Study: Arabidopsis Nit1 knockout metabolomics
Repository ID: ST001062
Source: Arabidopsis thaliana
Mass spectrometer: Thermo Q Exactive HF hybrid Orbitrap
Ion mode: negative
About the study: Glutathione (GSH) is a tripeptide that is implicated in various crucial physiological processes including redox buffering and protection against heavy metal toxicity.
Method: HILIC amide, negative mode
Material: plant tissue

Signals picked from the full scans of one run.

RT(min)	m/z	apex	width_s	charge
4.22	115.003	1.5e6	14	-
4.22	256.020	1.3e6	15	-
4.22	159.029	1.1e6	8	-
4.22	228.051	1.1e6	6	1
4.22	134.864	1.1e6	27	-
4.22	292.031	9.9e5	18	1
4.22	162.838	9.7e5	18	-
4.22	351.862	9.4e5	6	-
4.22	391.033	9.2e5	7	1
4.22	140.009	9.1e5	7	-
4.22	353.859	8.5e5	7	-
4.22	315.885	6.7e5	6	-
4.22	63.503	6.7e5	16	-
4.22	315.003	5.5e5	8	-
4.22	321.100	4.4e5	7	-
4.22	377.054	3.8e5	3	-
4.22	469.081	3.8e5	5	-
4.22	305.115	3.7e5	7	-
4.22	309.102	3.5e5	3	-
4.22	176.027	2.9e5	9	-
4.22	397.127	2.9e5	8	-
4.22	421.128	2.8e5	4	-
4.23	223.046	1.9e6	8	-
4.23	177.040	1.6e6	21	-
4.23	192.022	6.1e5	10	-
4.23	210.982	5.4e5	12	-
4.23	213.017	3.9e5	4	-
4.23	295.086	3.4e5	3	-
4.23	86.032	3.3e5	7	-
4.23	164.835	3.1e5	17	-
4.25	83.013	2.4e6	6	-
4.25	213.078	4.1e5	7	-
4.25	253.942	3.8e5	4	-
4.26	73.028	7.6e5	6	-
4.26	88.987	2.8e5	11	-
4.27	296.034	6.8e5	17	-
4.27	237.008	6.1e5	15	-
4.27	78.917	4.7e5	1	-
4.27	63.505	4.0e5	16	-
4.27	80.915	5.9e5	1	-
4.28	229.000	1.2e6	9	-
4.28	227.057	4.5e5	7	-
4.28	67.018	3.2e5	7	-
4.28	254.092	3.0e5	5	-
4.28	130.998	2.9e5	3	-
4.29	122.975	4.5e6	3	1
4.29	83.013	2.5e6	3	-
4.29	101.023	1.9e6	10	1
4.29	147.029	1.4e6	11	-
4.29	248.024	1.2e6	4	-
4.29	73.028	8.2e5	6	-
4.29	259.119	8.1e5	3	-
4.29	120.995	6.9e5	3	-
4.29	275.041	5.4e5	7	-
4.29	317.882	5.0e5	2	-
4.29	227.006	5.0e5	6	-
4.29	227.009	4.8e5	8	-
4.29	351.057	4.8e5	7	-
4.29	127.003	4.6e5	12	-
4.29	313.024	3.6e5	3	-
4.29	419.139	3.6e5	6	-
4.29	195.810	3.5e5	2	-
4.29	817.514	3.3e5	3	-
4.29	400.945	3.3e5	4	-
4.29	272.078	3.0e5	16	-
4.30	255.019	4.4e6	16	-
4.30	383.047	3.0e6	7	1
4.30	124.987	1.1e6	8	-
4.30	339.093	1.1e6	16	1
4.30	87.007	9.1e5	12	-
4.30	178.815	8.6e5	7	-
4.30	815.500	8.2e5	3	1
4.30	287.005	6.9e5	6	-
4.30	176.817	5.9e5	6	-
4.30	325.078	5.3e5	11	-
4.30	465.113	5.0e5	2	-
4.30	254.031	4.9e5	13	-
4.30	254.003	4.0e5	2	-
4.30	335.062	4.0e5	4	-
4.30	397.808	3.9e5	4	-
4.30	317.115	3.6e5	3	-
4.30	86.756	3.4e5	7	-
4.30	320.062	3.2e5	2	-
4.30	180.812	4.8e5	7	-
4.30	389.136	2.8e5	6	-
4.31	80.915	4.1e6	5	-
4.31	78.918	3.6e6	5	-
4.31	206.789	5.5e5	5	-
4.31	68.236	3.6e5	5	-
4.31	67.736	3.4e5	5	-
4.31	467.111	2.9e5	5	-
4.31	241.758	2.8e5	4	-
4.33	91.002	2.0e6	9	-
4.33	222.765	9.3e5	4	-
4.33	224.763	7.0e5	5	-
4.33	421.051	3.3e5	4	-
4.33	467.075	3.2e5	4	-
4.33	250.739	3.0e5	4	-
4.34	83.013	1.7e6	2	1
4.34	220.767	4.0e5	4	-
4.34	204.791	3.4e5	5	-
4.35	288.957	5.0e5	4	-
4.35	290.955	4.8e5	5	-
4.35	377.101	3.3e5	6	-
4.35	423.049	3.0e5	3	-
4.35	599.245	2.8e5	3	-
4.35	231.810	2.7e5	4	-
4.36	122.975	3.2e6	3	-
4.36	417.141	1.6e6	3	-
4.36	133.050	8.4e5	13	-
4.36	547.147	3.3e5	4	1
4.36	295.103	3.2e5	6	-
4.36	465.077	3.1e5	4	-
4.36	299.114	2.9e5	5	-
4.36	119.049	2.7e5	4	-
4.37	345.119	1.7e6	6	1
4.39	133.050	7.3e5	2	-
4.39	132.867	1.2e6	3	-
4.39	319.130	2.7e5	6	-
4.41	309.120	3.4e5	8	-
4.41	555.295	2.7e5	6	1
4.41	449.203	2.7e5	6	-
4.42	85.028	1.9e6	4	-
4.45	91.002	1.9e6	7	-
4.45	83.013	7.3e5	7	-
4.45	209.066	1.0e6	8	1
4.46	112.987	3.3e6	2	1
4.46	197.807	1.5e6	13	-
4.46	195.810	1.2e6	11	-
4.46	521.203	8.4e5	5	1
4.46	101.023	7.3e5	4	-
4.46	199.805	7.0e5	11	-
4.46	567.209	3.0e5	3	1
4.47	147.065	1.9e6	4	1
4.47	91.002	1.9e6	4	1
4.47	133.050	9.5e5	4	1
4.47	163.060	6.4e5	18	-
4.47	309.083	5.2e5	4	1
4.47	190.928	4.1e5	19	-
4.47	344.099	3.7e5	5	-
4.47	444.137	3.3e5	3	-
4.47	263.016	3.3e5	19	-
4.47	584.200	3.2e5	5	1
4.47	369.177	2.8e5	7	-
4.47	272.026	2.7e5	16	-
4.49	112.987	2.6e6	7	-
4.49	160.061	1.3e6	5	-
4.50	142.050	9.8e5	5	1
4.51	98.024	2.9e5	5	-
4.51	89.023	7.8e5	3	-
4.52	91.002	2.0e6	7	-
4.53	147.065	1.1e6	4	-
4.55	72.992	5.0e5	4	-
4.55	581.189	2.7e5	5	1
4.58	72.992	4.9e5	2	-
4.58	211.028	4.5e5	3	-
4.59	187.860	1.5e6	15	1
4.59	214.880	1.1e6	11	-
4.59	146.965	8.4e5	11	-
4.59	241.899	3.2e5	9	-
4.59	301.106	2.9e5	6	-
4.59	114.019	2.8e5	19	-
4.60	132.867	1.8e6	8	-
4.60	160.841	9.3e5	16	-
4.60	323.098	9.2e5	6	1
4.60	162.838	8.7e5	17	-
4.60	129.038	5.2e5	28	1
4.60	162.939	4.7e5	11	-
4.60	216.877	3.5e5	12	-
4.60	392.193	3.5e5	5	1
4.60	179.038	3.0e5	13	-
4.60	164.835	3.0e5	17	-
4.60	128.958	2.7e5	22	-
4.61	167.055	3.5e6	4	1
4.61	147.065	1.3e6	19	-
4.61	134.864	1.2e6	23	-
4.61	291.072	7.5e5	12	-
4.61	133.050	7.4e5	11	-
4.61	72.992	6.2e5	12	-
4.61	136.862	5.1e5	23	-
4.61	342.104	5.1e5	3	-
4.61	322.093	5.1e5	6	-
4.61	228.124	3.8e5	16	-
4.61	146.938	3.6e5	18	-
4.61	315.086	3.4e5	5	-
4.61	130.050	3.1e5	2	-
4.62	325.114	2.0e6	9	1
4.63	122.975	2.2e6	4	1
4.63	239.077	1.3e6	6	1
4.63	359.099	4.9e5	4	-
4.63	345.119	2.7e5	5	-
4.64	91.002	2.0e6	4	-
4.64	100.932	9.3e5	25	-
4.64	100.003	7.6e5	12	-
4.64	89.023	6.2e5	14	-
4.64	166.995	3.5e5	3	-
4.64	83.013	3.4e6	2	1
4.64	144.001	3.2e6	2	-
4.64	172.998	5.5e5	3	-
4.64	67.018	4.3e5	5	-
